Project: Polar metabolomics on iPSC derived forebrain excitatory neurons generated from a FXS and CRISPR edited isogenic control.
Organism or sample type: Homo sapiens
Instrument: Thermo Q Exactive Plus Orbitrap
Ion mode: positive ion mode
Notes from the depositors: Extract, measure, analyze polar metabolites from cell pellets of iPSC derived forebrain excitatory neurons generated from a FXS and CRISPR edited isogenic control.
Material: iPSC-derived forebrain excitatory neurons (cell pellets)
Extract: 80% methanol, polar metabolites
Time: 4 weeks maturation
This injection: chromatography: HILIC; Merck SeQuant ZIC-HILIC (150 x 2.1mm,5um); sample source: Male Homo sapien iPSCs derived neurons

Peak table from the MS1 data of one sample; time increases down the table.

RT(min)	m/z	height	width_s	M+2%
7.26	148.124	7.1e4	16	-
7.26	146.109	6.9e4	16	-
7.26	96.958	6.1e4	13	-
7.26	146.135	4.5e4	22	-
7.26	171.138	2.8e4	12	-
7.28	156.991	2.0e5	23	-
7.28	186.944	1.2e5	12	-
7.28	158.986	1.0e5	25	-
7.28	122.007	8.9e4	17	-
7.28	82.014	6.4e4	30	-
7.28	263.196	5.6e4	16	-
7.28	291.068	5.6e4	12	-
7.28	109.101	5.0e4	46	-
7.28	183.113	4.4e4	35	-
7.28	278.202	4.0e4	20	-
7.28	197.008	3.8e4	13	-
7.28	178.108	3.7e4	14	-
7.28	181.008	2.7e4	7	-
7.31	173.092	1.6e5	17	-
7.31	222.112	1.1e5	39	-
7.31	89.108	9.3e4	19	-
7.31	179.154	6.6e4	35	-
7.31	416.373	6.5e4	28	-
7.31	105.066	6.3e4	29	-
7.31	178.098	5.0e4	30	-
7.31	195.113	4.9e4	26	-
7.31	192.102	4.9e4	48	-
7.31	275.091	4.6e4	28	-
7.31	153.077	4.1e4	17	-
7.31	122.060	4.1e4	10	-
7.31	135.092	3.8e4	22	-
7.31	663.452	3.4e4	10	-
7.31	316.188	3.3e4	14	-
7.31	89.035	2.9e4	7	-
7.33	141.051	1.1e5	25	-
7.33	278.123	6.6e4	28	-
7.33	240.108	5.8e4	30	-
7.33	166.123	5.6e4	25	-
7.33	150.091	5.0e4	17	-
7.33	204.066	4.7e4	16	-
